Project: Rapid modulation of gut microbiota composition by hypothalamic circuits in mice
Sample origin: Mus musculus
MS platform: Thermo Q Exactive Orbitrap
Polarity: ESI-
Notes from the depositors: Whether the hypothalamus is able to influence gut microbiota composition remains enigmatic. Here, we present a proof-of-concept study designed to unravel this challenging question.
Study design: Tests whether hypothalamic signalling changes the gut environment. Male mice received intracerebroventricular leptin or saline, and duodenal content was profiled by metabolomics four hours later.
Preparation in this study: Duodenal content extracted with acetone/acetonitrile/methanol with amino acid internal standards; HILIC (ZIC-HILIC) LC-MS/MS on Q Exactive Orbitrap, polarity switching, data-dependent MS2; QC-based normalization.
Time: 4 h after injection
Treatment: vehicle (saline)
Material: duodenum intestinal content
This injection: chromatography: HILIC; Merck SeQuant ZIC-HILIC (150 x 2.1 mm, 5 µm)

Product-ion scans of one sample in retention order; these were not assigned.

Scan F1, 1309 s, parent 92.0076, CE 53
[76.6362, 1000], [52.2926, 858], [62.5737, 840], [86.4734, 821], [82.2562, 798]

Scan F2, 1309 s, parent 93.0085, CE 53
[93.0099, 1000], [86.4299, 932], [83.8079, 884], [76.7175, 883], [88.6779, 852], [83.2770, 813], [65.1418, 810], [50.9741, 809], [73.5466, 785]

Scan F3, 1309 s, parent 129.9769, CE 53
[61.9883, 1000], [83.3260, 25], [86.7186, 23], [74.3409, 21], [60.8094, 21], [56.5676, 21], [51.8146, 21], [60.1715, 20], [76.4485, 20], [51.4957, 20]

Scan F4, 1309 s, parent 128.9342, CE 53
[84.9437, 1000], [74.4544, 113], [91.9924, 113], [127.3606, 110], [115.5724, 107], [70.3891, 105], [73.7265, 97], [92.5988, 97], [53.2889, 94], [74.0688, 84]

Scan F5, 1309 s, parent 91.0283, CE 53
[53.1476, 1000], [63.6861, 905], [67.6061, 891], [61.3607, 888], [56.5151, 855]

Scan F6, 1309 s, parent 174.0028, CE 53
[61.9883, 1000], [91.9888, 115], [75.9813, 79], [65.0280, 71], [50.0363, 69]

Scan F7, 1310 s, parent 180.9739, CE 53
[92.9212, 1000], [91.9917, 491], [122.7031, 408], [149.7552, 385], [147.3658, 382], [82.5874, 381], [128.3170, 380], [78.6769, 374], [136.1968, 367], [71.2972, 358]

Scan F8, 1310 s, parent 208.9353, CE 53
[61.9884, 1000], [68.9959, 391], [199.8191, 343], [65.9648, 342], [169.1042, 340], [61.9522, 319], [117.8739, 319], [59.9078, 291]

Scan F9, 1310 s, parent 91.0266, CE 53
[82.8811, 1000], [60.4328, 841], [79.2129, 821], [64.1188, 790], [51.4391, 753], [74.7838, 712], [53.0670, 706]

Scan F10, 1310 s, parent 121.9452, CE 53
[61.9885, 1000], [94.0308, 362], [61.2602, 176], [67.7441, 171], [74.2173, 153]

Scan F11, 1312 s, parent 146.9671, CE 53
[61.9884, 1000]

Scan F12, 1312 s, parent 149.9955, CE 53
[149.9955, 1000], [91.9897, 951], [128.7991, 868], [99.8444, 820], [67.7431, 801], [109.0671, 796], [90.5226, 769], [99.4489, 768]

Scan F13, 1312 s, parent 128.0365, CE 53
[128.0368, 1000], [82.5385, 169], [65.4106, 163]

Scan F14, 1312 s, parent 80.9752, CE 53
[68.1450, 1000], [77.1491, 883], [69.2087, 848], [60.0978, 839], [54.7061, 788], [57.0174, 771], [59.9405, 770], [59.1969, 755], [52.2026, 717]

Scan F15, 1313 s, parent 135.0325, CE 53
[92.0263, 1000], [135.0330, 728], [65.0145, 533], [89.0253, 230], [66.0097, 145], [91.9918, 123], [50.0745, 65]

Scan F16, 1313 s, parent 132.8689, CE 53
[132.8692, 1000], [68.9959, 393], [91.9886, 150], [91.9937, 108], [86.0645, 101]

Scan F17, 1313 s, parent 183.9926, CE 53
[68.9958, 1000], [69.9992, 446], [57.9756, 230], [113.9906, 198], [112.9867, 151], [179.1034, 101]

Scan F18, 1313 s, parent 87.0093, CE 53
[87.0092, 1000], [74.2802, 740]

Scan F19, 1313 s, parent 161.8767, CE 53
[161.8772, 1000], [143.8668, 949], [61.9884, 533], [91.9900, 493], [118.0306, 452], [53.9818, 365]

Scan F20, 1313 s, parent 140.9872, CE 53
[91.9923, 1000], [51.0470, 819], [126.8343, 736], [66.0179, 685]

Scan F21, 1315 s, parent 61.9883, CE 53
[61.9884, 1000]

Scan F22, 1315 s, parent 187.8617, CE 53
[61.9884, 1000], [141.8694, 558], [159.8800, 365], [187.8618, 55], [163.1339, 12]

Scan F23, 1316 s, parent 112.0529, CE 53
[112.0531, 1000], [91.9922, 69], [93.8473, 62], [72.1086, 47], [59.4940, 45]

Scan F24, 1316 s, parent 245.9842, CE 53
[61.9883, 1000], [91.9908, 22], [69.4170, 18], [106.4149, 18], [112.8053, 18], [71.6731, 15], [66.8086, 14]

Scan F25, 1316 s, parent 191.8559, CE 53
[61.9883, 1000], [145.8635, 401], [163.8740, 374], [91.9903, 101], [77.9088, 70], [156.1876, 69], [124.9147, 58]

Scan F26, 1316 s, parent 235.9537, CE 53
[61.9883, 1000], [160.8244, 45], [200.6891, 42]

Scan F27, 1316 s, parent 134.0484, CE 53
[134.0488, 1000], [107.0375, 261], [111.0951, 126]

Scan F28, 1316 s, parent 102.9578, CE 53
[63.2131, 1000], [51.3529, 906], [74.0082, 896], [57.8490, 781]

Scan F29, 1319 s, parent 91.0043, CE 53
[62.7831, 1000], [79.0260, 984], [75.1663, 981], [52.2755, 921], [57.5374, 897], [57.1250, 799], [54.7907, 726]

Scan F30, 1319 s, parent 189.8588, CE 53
[61.9884, 1000], [143.8665, 638], [161.8770, 374], [189.8591, 47], [91.9916, 20], [63.9927, 18]

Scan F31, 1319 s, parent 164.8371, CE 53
[164.8375, 1000], [96.9605, 230], [91.9890, 220], [78.9595, 194], [50.0002, 170], [58.0838, 141]

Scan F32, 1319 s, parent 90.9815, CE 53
[56.8244, 1000], [51.4006, 917], [56.7551, 881], [78.2554, 820], [55.6363, 726]

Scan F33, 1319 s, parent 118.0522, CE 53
[86.7035, 1000], [67.0858, 996], [54.4657, 994], [82.2659, 974], [53.3090, 943], [51.0636, 923], [66.9316, 914], [68.8021, 914], [70.5313, 900], [68.3307, 886]

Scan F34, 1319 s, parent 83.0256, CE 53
[83.0257, 1000], [73.2122, 237], [63.2341, 233], [68.2987, 214]

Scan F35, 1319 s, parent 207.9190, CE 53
[61.9883, 1000], [91.9904, 225], [142.7112, 131], [66.4765, 130], [102.3314, 114], [149.7601, 113], [83.7136, 112], [172.4556, 111], [75.1800, 109], [50.2397, 95]

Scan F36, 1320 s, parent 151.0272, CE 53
[108.0215, 1000], [151.0276, 813], [128.5380, 603], [112.7034, 531], [86.2957, 502], [60.6416, 475], [100.1838, 475], [118.2050, 472], [119.5387, 461], [81.4106, 455]

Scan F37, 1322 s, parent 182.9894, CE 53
[68.9959, 1000], [112.9871, 260]

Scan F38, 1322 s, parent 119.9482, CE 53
[61.9884, 1000], [91.9930, 63], [56.8710, 58], [58.7534, 47], [85.9908, 45], [58.7504, 45], [81.3077, 44]

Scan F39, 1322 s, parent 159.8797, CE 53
[61.9883, 1000], [141.8699, 661], [159.8802, 411], [91.9928, 130], [90.0010, 126], [141.8797, 118], [67.0630, 106]

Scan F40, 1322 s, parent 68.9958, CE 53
[51.1895, 1000], [54.4369, 998], [63.8508, 974]

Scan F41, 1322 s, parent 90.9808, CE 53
[84.3095, 1000], [76.8452, 913], [51.2863, 828], [50.6900, 824]

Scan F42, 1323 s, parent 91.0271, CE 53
[62.1609, 1000]

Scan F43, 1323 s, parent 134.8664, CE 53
[92.0263, 1000], [134.8671, 736], [65.0146, 363], [89.0253, 232], [66.0098, 141], [91.9887, 131], [91.9937, 103], [88.0106, 77], [98.9418, 71], [57.0865, 62]

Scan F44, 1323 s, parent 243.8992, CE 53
[61.9883, 1000], [91.9917, 396], [68.7394, 137], [80.7268, 137], [166.1399, 132], [84.6151, 120], [60.5373, 116], [54.1775, 110]

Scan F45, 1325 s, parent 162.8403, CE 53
[162.8405, 1000], [61.9884, 134], [63.5395, 45], [80.5879, 44], [71.8335, 44], [52.0454, 43], [161.2806, 40], [64.3937, 39], [58.2809, 38], [54.5202, 36]

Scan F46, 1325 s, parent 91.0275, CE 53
[67.7878, 1000], [61.9240, 958], [60.3329, 819], [54.9388, 788]

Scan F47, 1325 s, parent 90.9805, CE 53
[85.7685, 1000], [65.0320, 903], [58.0410, 883], [58.9977, 796]

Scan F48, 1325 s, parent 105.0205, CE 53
[59.0138, 1000], [80.0046, 73], [65.2637, 68], [100.6719, 67], [92.5294, 65], [59.9285, 63], [51.1577, 54]

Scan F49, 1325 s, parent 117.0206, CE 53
[73.0297, 1000], [99.9268, 207], [117.0212, 199], [80.0532, 107]

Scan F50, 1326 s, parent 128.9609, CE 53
[84.9436, 1000], [91.9916, 298], [114.4586, 144], [82.1414, 131], [84.3839, 122], [77.1052, 116], [58.6767, 105]

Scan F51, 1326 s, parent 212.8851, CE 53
[120.9007, 1000], [61.9883, 819], [91.9927, 279], [57.9755, 263], [50.9190, 151]

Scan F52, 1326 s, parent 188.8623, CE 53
[61.9883, 1000], [142.8703, 221], [124.8924, 145], [129.0830, 133], [103.9196, 129]

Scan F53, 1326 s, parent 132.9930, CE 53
[68.9959, 1000], [94.6335, 192], [76.9659, 173], [113.5593, 168], [69.3867, 157], [56.8514, 147]

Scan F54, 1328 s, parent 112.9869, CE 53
[68.9959, 1000], [112.9872, 37], [91.9921, 14]

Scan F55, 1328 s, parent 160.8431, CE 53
[160.8433, 1000], [91.9892, 67], [91.9941, 45], [88.0406, 39]

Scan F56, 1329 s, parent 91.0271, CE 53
[80.3186, 1000], [84.2367, 829], [82.4463, 769], [73.5120, 766], [55.5727, 726], [62.7260, 704]

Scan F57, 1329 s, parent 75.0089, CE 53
[75.0091, 1000], [63.7834, 104]

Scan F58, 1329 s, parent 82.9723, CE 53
[72.0633, 1000], [59.6912, 882]

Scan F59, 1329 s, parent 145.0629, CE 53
[145.0634, 1000], [120.5075, 941], [84.3226, 869], [79.1341, 831], [80.2466, 831], [75.8604, 767]

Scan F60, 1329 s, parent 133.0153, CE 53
[68.9959, 1000], [112.9866, 474], [71.0140, 363], [91.9902, 355], [65.0147, 225], [91.0587, 224]
